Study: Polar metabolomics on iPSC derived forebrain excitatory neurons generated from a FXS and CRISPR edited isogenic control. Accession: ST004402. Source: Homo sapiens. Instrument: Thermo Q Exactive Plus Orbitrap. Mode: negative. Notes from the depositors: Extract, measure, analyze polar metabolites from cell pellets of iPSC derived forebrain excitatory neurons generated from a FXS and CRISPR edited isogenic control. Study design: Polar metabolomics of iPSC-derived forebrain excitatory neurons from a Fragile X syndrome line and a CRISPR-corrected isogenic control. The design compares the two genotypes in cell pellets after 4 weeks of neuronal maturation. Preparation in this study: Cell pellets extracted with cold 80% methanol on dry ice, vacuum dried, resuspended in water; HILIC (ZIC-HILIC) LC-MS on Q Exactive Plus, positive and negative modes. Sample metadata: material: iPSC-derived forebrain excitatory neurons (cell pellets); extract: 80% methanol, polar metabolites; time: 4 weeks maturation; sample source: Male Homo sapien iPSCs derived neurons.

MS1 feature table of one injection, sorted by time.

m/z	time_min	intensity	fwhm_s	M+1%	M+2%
112.003	3.73	3.6e4	9	-	-
188.046	3.73	3.6e4	9	-	-
179.093	3.73	3.4e4	10	-	-
163.025	3.73	3.4e4	7	-	-
166.017	3.75	5.2e4	23	-	-
203.001	3.75	4.7e4	10	-	-
139.006	3.75	4.0e4	16	-	-
124.059	3.75	4.0e4	7	-	-
93.019	3.75	3.5e4	15	-	-
133.991	3.78	2.3e5	16	-	-
117.020	3.82	1.7e5	6	-	-
93.044	3.82	1.3e5	30	-	-
108.044	3.82	8.4e4	198	-	-
138.019	3.82	8.0e4	194	-	-
246.100	3.82	6.9e4	4	-	-
215.057	3.82	6.8e4	65	-	-
136.998	3.82	6.7e4	16	-	-
152.082	3.82	5.5e4	10	-	-
242.068	3.82	4.9e4	36	-	-
285.111	3.82	4.8e4	4	-	-
174.049	3.82	4.6e4	6	-	-
168.077	3.82	4.5e4	6	-	-
186.067	3.82	4.3e4	6	-	-
204.077	3.82	4.3e4	7	-	-
162.041	3.82	3.5e4	6	-	-
233.068	3.85	3.7e4	9	-	-
144.043	3.85	3.5e4	6	-	-
144.066	3.87	5.7e4	49	-	-
138.055	3.87	5.5e4	16	-	-
119.070	3.87	5.0e4	6	-	-
127.039	3.87	4.7e4	28	-	-
84.044	3.87	4.0e4	33	-	-
113.023	3.87	4.0e4	13	-	-
92.974	3.87	3.9e4	10	-	-
206.068	3.87	3.6e4	7	-	-
150.055	3.90	2.1e5	19	-	-
132.867	3.90	4.7e4	9	-	-
127.075	3.90	4.0e4	17	-	-
111.008	3.90	3.6e4	20	-	-
141.091	3.90	3.3e4	15	-	-
